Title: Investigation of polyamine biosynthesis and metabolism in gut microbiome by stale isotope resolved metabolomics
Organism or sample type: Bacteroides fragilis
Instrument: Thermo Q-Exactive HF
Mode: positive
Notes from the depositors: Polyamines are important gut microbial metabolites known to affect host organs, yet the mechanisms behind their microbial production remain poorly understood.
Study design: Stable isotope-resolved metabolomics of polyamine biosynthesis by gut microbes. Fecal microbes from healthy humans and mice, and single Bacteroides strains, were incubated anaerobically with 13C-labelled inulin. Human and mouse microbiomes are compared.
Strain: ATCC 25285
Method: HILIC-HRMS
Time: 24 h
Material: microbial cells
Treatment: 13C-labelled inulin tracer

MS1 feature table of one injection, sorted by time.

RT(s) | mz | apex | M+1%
244 | 392.182 | 6.9e5 | -
244 | 346.197 | 6.8e5 | -
244 | 504.264 | 5.1e5 | 47
244 | 550.251 | 3.5e5 | -
244 | 330.060 | 3.3e5 | -
244 | 585.325 | 3.1e5 | -
244 | 402.199 | 3.1e5 | -
244 | 403.219 | 2.9e5 | -
244 | 233.113 | 2.5e5 | -
244 | 460.241 | 2.4e5 | -
244 | 588.300 | 2.4e5 | -
244 | 363.187 | 2.3e5 | -
244 | 326.171 | 2.3e5 | -
244 | 342.177 | 2.2e5 | -
245 | 232.129 | 2.5e6 | -
245 | 86.097 | 2.2e6 | -
245 | 205.118 | 2.0e6 | -
245 | 230.048 | 1.6e6 | 11
245 | 303.166 | 1.4e6 | -
245 | 369.188 | 1.2e6 | 18
245 | 229.041 | 7.3e5 | -
245 | 146.081 | 5.6e5 | -
245 | 312.167 | 5.6e5 | -
245 | 446.225 | 5.5e5 | -
245 | 433.229 | 4.9e5 | -
245 | 272.124 | 4.6e5 | -
245 | 412.219 | 3.7e5 | -
245 | 158.081 | 3.4e5 | -
245 | 612.299 | 3.2e5 | -
245 | 194.048 | 3.1e5 | -
245 | 487.252 | 2.8e5 | -
245 | 364.162 | 2.8e5 | -
245 | 405.198 | 2.7e5 | -
245 | 453.209 | 2.6e5 | -
245 | 526.263 | 2.1e5 | -
246 | 373.172 | 1.4e6 | 17
246 | 582.287 | 6.1e5 | 30
246 | 176.111 | 5.2e5 | -
246 | 269.125 | 4.7e5 | -
246 | 576.803 | 3.8e5 | -
246 | 345.177 | 3.5e5 | -
246 | 325.148 | 2.7e5 | -
246 | 293.113 | 7.8e5 | -
246 | 474.256 | 3.4e5 | -
246 | 543.278 | 2.9e5 | -
246 | 469.204 | 2.6e5 | -
247 | 231.098 | 2.4e6 | 9
247 | 253.130 | 1.9e6 | 13
247 | 133.105 | 1.7e6 | -
247 | 227.103 | 1.7e6 | -
247 | 225.098 | 7.7e5 | -
247 | 372.188 | 6.7e5 | -
247 | 219.098 | 5.1e5 | -
247 | 355.161 | 4.9e5 | -
247 | 374.689 | 4.9e5 | -
247 | 431.226 | 4.0e5 | -
247 | 185.098 | 3.8e5 | -
247 | 445.193 | 3.7e5 | -
247 | 389.203 | 3.7e5 | -
247 | 317.134 | 3.4e5 | -
247 | 337.161 | 3.1e5 | -
247 | 284.124 | 3.1e5 | -
247 | 233.133 | 2.8e5 | -
247 | 454.193 | 2.2e5 | -
248 | 86.097 | 2.7e6 | -
248 | 360.187 | 8.7e5 | -
248 | 262.140 | 7.1e5 | -
248 | 485.236 | 6.5e5 | 24
248 | 390.198 | 6.2e5 | -
248 | 224.059 | 5.7e5 | -
248 | 408.198 | 4.7e5 | -
248 | 396.177 | 4.4e5 | -
248 | 499.215 | 3.9e5 | -
248 | 239.103 | 3.2e5 | -
248 | 302.134 | 3.1e5 | -
248 | 327.155 | 3.0e5 | -
248 | 377.146 | 3.0e5 | -
248 | 398.204 | 2.9e5 | -
248 | 166.073 | 2.8e5 | -
248 | 570.292 | 2.8e5 | -
248 | 292.130 | 2.2e5 | -
248 | 164.038 | 2.2e5 | -
248 | 401.203 | 2.4e5 | -
249 | 245.133 | 4.8e5 | -
249 | 221.092 | 4.4e5 | -
249 | 348.675 | 3.8e5 | -
249 | 168.077 | 3.8e5 | -
249 | 700.352 | 3.3e5 | 53
249 | 367.171 | 3.3e5 | -
249 | 575.281 | 3.1e5 | -
249 | 424.172 | 2.3e5 | -
249 | 228.098 | 4.7e5 | -
249 | 417.198 | 2.9e5 | -
250 | 312.111 | 8.3e5 | -
250 | 358.197 | 3.7e5 | -
250 | 283.129 | 2.6e5 | -
251 | 162.076 | 2.2e6 | 9
251 | 144.066 | 2.0e6 | -
251 | 312.130 | 4.4e5 | -
251 | 319.161 | 3.9e5 | -
251 | 224.092 | 2.2e5 | -
251 | 304.874 | 3.3e5 | -
252 | 191.103 | 1.5e6 | -
252 | 301.151 | 1.1e6 | -
252 | 314.135 | 2.9e5 | -
252 | 293.171 | 2.7e5 | -
252 | 186.088 | 1.6e6 | 7
252 | 332.182 | 1.3e6 | -
252 | 198.087 | 1.0e6 | -
252 | 391.128 | 4.2e5 | -
252 | 362.192 | 3.6e5 | -
252 | 168.066 | 2.2e5 | -
252 | 248.103 | 2.2e5 | -
254 | 455.213 | 1.1e6 | 24
254 | 84.045 | 9.6e5 | -
254 | 274.140 | 6.8e5 | -
254 | 408.155 | 2.3e5 | -
255 | 114.067 | 1.3e6 | -
255 | 467.385 | 1.1e6 | -
255 | 255.109 | 4.6e5 | -
255 | 113.035 | 4.0e5 | -
255 | 544.773 | 3.3e5 | -
255 | 414.198 | 2.9e5 | -
256 | 132.015 | 3.4e5 | -
256 | 228.033 | 2.6e5 | -
257 | 301.130 | 9.0e5 | -
257 | 243.098 | 4.1e5 | -
257 | 132.096 | 3.5e5 | -
257 | 291.101 | 2.2e5 | -
257 | 166.208 | 4.0e5 | -
257 | 132.188 | 3.0e5 | -
257 | 135.067 | 2.3e5 | -
258 | 227.114 | 1.2e6 | -
258 | 248.113 | 5.4e5 | -
258 | 468.388 | 3.4e5 | -
258 | 288.119 | 3.3e5 | -
258 | 132.108 | 3.4e5 | -
258 | 278.114 | 2.5e5 | -
258 | 352.150 | 2.1e5 | -
259 | 295.129 | 5.5e5 | -
260 | 189.087 | 8.3e5 | 10
260 | 132.097 | 3.5e5 | -
260 | 178.053 | 2.2e5 | -
260 | 230.103 | 2.3e6 | 13
260 | 267.109 | 1.7e6 | 20
260 | 318.166 | 5.8e5 | -
260 | 270.145 | 5.5e5 | -
260 | 102.055 | 5.4e5 | -
260 | 166.078 | 4.9e5 | -
260 | 103.132 | 4.9e5 | -
260 | 141.066 | 3.5e5 | -
261 | 187.071 | 1.3e6 | 10
261 | 166.100 | 3.3e5 | -
261 | 132.111 | 2.6e5 | -
261 | 358.161 | 2.4e5 | -
261 | 336.326 | 9.8e5 | 25
261 | 355.368 | 9.7e5 | 27
261 | 383.400 | 8.3e5 | -
261 | 282.279 | 4.4e5 | -
261 | 675.676 | 3.2e5 | -
262 | 221.113 | 6.3e5 | -
262 | 148.061 | 6.2e5 | -
263 | 155.045 | 2.5e5 | -
263 | 269.108 | 2.8e6 | -
263 | 171.077 | 6.4e5 | -
263 | 251.114 | 4.0e5 | -
263 | 183.077 | 4.0e5 | -
263 | 132.108 | 3.7e5 | -
263 | 334.310 | 2.5e5 | -
264 | 304.871 | 3.3e5 | -
264 | 397.172 | 2.5e5 | -
264 | 204.098 | 2.2e5 | -
265 | 396.395 | 3.0e5 | -
265 | 384.403 | 2.7e5 | -
265 | 131.082 | 2.2e5 | -
265 | 146.118 | 2.2e5 | -
266 | 270.110 | 4.1e5 | -
266 | 200.103 | 1.0e6 | -
266 | 129.066 | 7.8e5 | -
266 | 207.088 | 7.7e5 | -
266 | 130.159 | 7.6e5 | -
266 | 99.056 | 5.8e5 | -
266 | 730.359 | 3.5e5 | -
266 | 278.135 | 2.9e5 | -
267 | 257.113 | 2.7e5 | -
267 | 273.121 | 2.3e5 | -
267 | 154.050 | 2.3e5 | -
267 | 232.118 | 2.2e5 | -
269 | 81.045 | 2.5e5 | -
269 | 206.048 | 2.6e5 | -
270 | 131.049 | 3.5e5 | -
270 | 149.023 | 3.2e5 | -
270 | 216.123 | 2.3e5 | -
271 | 114.092 | 9.9e5 | -
271 | 166.078 | 5.6e5 | -
271 | 366.373 | 4.5e5 | -
271 | 117.055 | 4.2e5 | -
271 | 104.071 | 1.2e6 | -
271 | 279.159 | 8.7e5 | -
271 | 190.108 | 6.5e5 | -
